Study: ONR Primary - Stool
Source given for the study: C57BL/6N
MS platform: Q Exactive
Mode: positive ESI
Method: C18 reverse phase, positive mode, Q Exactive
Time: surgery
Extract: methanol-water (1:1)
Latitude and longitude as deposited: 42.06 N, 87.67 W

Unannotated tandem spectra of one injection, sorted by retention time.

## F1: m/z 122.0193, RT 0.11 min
78.9972	5
84.9598	22
97.0076	28
99.0033	5
100.0243	2
102.9704	2
104.0088	2
116.9663	4
120.0238	2
122.0193	100

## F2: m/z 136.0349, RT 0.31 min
76.9333	3
84.9599	21
90.9477	6
97.0077	11
99.0032	17
102.9703	3
104.9633	3
113.0188	37
122.0193	100
136.0349	22

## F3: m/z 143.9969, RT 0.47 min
78.9973	4
84.9598	100
97.0076	13
102.0132	2
102.9703	19
120.0236	37
120.9809	6
121.0272	2
121.9661	3
122.0192	52

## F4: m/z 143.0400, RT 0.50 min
60.9582	2
72.9374	2
78.9971	6
79.0182	3
84.9598	91
97.0076	26
102.0129	8
102.9703	17
120.0236	100
120.9811	7

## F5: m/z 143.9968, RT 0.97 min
56.9652	2
78.9972	3
84.9598	100
97.0077	12
102.0131	3
102.9703	21
120.0237	32
120.9809	7
121.9661	4
122.0192	43

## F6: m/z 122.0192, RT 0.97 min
78.9973	7
79.0179	2
84.9597	23
97.0076	27
99.0035	2
100.0244	4
102.9700	5
104.0086	2
116.9662	4
122.0192	100

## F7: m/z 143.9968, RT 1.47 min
56.9652	2
78.9971	3
84.9598	100
97.0076	13
102.9702	20
120.0236	34
120.9809	6
121.0271	3
121.9660	3
122.0192	43

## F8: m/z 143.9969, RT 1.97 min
78.9971	4
84.9598	100
97.0077	17
102.0130	3
102.9703	21
120.0236	46
120.9809	6
121.0269	2
121.9661	4
122.0193	57

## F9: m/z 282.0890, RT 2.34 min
108.0444	31
109.0478	8
124.0869	65
125.0906	13
158.0068	39
205.0471	12
206.0391	100
207.0426	15
213.1137	7
282.0902	22

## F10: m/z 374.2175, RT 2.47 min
81.0699	5
102.0915	100
123.1165	16
223.2458	4
374.2176	23

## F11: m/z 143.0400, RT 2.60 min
60.9581	6
78.9970	6
79.0180	5
84.9598	51
97.0076	23
102.0129	7
102.9702	11
120.0236	100
120.9809	3
143.0398	2

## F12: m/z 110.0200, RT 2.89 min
67.0546	3
69.0450	4
72.9370	2
77.9990	9
81.0699	2
86.0067	2
87.0041	100
88.0043	2
96.0095	14

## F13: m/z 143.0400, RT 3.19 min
60.9581	9
70.0129	3
78.9972	6
79.0181	17
84.9598	41
88.0232	7
97.0076	26
102.0131	7
102.9702	7
120.0236	100

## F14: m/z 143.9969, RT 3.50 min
60.9581	8
78.9973	7
79.0180	19
84.9598	74
88.0232	8
97.0076	26
102.9703	16
120.0236	63
121.9661	14
122.0192	100

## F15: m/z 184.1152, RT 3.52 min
60.9581	36
81.0702	14
84.9598	100
95.0160	30
101.9846	13
102.9705	21
118.9679	7
143.9971	16
161.1000	24
162.0077	6

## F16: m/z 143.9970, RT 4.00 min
60.9582	7
78.9973	6
79.0181	40
84.9599	61
88.0233	20
97.0077	23
102.9702	11
120.0237	53
121.9662	18
122.0193	100

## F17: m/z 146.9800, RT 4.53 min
64.9276	19
64.9550	5
69.0339	8
97.0080	8
119.0859	5
122.0191	20
123.0225	6
123.9645	100
124.0150	66
130.0288	7

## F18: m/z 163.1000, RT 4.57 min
80.9452	16
82.0140	14
98.9556	4
100.0244	100
116.9661	34
118.0350	35
123.0403	7
139.9822	82
140.0296	32
163.0980	85

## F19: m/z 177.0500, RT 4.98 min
58.0658	8
65.9970	7
119.0492	16
149.0234	100

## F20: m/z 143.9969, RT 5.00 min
60.9582	10
62.9295	13
79.0181	33
84.9598	51
88.0232	14
97.0076	21
102.9704	10
120.0236	31
121.9662	76
122.0192	100

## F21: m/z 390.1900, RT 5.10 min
105.0699	100
106.0733	61
107.0766	15

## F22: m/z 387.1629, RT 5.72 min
56.9652	9
105.0699	9
136.9214	14
154.9323	38
172.9429	100
190.9534	66
323.1201	40
341.1309	96
342.1335	5
359.1420	8

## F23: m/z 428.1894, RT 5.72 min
105.0701	6
136.9215	9
154.9323	24
172.9429	65
190.9534	38
323.1199	38
341.1309	100
342.1353	7
359.1416	8
364.1463	6

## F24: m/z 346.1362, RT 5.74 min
56.9653	16
136.9217	5
154.9322	39
172.9430	100
177.8881	4
190.9535	79
323.1211	23
341.1318	57

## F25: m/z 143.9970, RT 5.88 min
60.9581	12
62.9295	21
70.0129	17
79.0181	74
84.9598	41
88.0232	42
97.0078	12
120.0236	20
121.9662	100
122.0193	84

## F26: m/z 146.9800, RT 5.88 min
64.9277	25
64.9553	6
105.9539	11
122.0192	5
123.9645	100
124.0151	23
130.0287	2
146.9797	3

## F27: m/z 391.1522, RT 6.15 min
207.2291	4
207.2512	4
391.1535	100

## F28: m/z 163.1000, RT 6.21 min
72.9375	11
100.0244	57
113.9638	29
118.0351	33
122.0714	11
131.9746	14
139.9823	6
140.0301	13
140.9732	10
163.0978	100

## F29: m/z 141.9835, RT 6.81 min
56.9654	10
59.9307	12
60.9581	10
70.0130	17
72.9375	11
79.0181	100
88.0233	59
90.9479	7
113.9636	7
118.9675	73

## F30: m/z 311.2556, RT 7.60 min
52.0373	5
57.0703	9
60.0451	6
69.0703	15
83.0857	8
109.1009	13
123.1165	7
155.1994	7
311.2554	100

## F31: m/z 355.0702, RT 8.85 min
61.0108	17
73.0471	41
79.0213	13
91.0574	100
93.0365	21
95.0159	27
103.0755	12
268.9796	12
285.0093	51
355.0697	37

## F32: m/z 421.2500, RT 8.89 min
68.0740	5
146.9825	9
232.9059	6
301.2489	6
331.1378	6
337.1836	8
339.1989	26
355.1943	12
357.2087	100
375.2225	28

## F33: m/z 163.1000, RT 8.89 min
72.9374	16
90.9477	7
105.0336	4
113.9637	49
121.0760	3
122.0715	10
123.0793	7
131.9744	21
136.0868	4
163.0978	100

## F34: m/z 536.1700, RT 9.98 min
73.0471	10
91.0574	19
149.0449	16
167.0555	46
239.0951	10
281.0505	11
299.0614	100
300.0620	9
344.9765	13
415.0369	9

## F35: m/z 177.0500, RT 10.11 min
106.8709	6
107.0491	51
136.0220	6
136.0505	10
149.0599	100

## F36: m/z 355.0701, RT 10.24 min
59.0494	6
67.0483	6
73.0471	35
91.0575	100
103.0755	51
155.8254	6
165.0642	7
169.8933	8
285.0099	57
355.0688	44

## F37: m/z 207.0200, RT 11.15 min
115.9641	100
116.9723	7
133.9746	30
156.9909	5
165.9910	6
184.0018	12

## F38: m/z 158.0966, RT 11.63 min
57.0701	2
75.9493	3
102.0913	11
115.9639	4
117.9593	12
135.9035	3
135.9698	3
158.0964	100

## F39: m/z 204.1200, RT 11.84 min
72.9374	8
90.9476	3
112.9667	9
113.9637	100
122.0711	8
131.9743	43
154.9902	9
162.1023	4
163.0979	7
187.0986	4

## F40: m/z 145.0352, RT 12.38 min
62.9295	4
84.9598	32
97.0076	9
102.9702	7
103.9556	2
120.9809	3
121.9661	23
122.0192	100
126.9555	3
145.0353	2
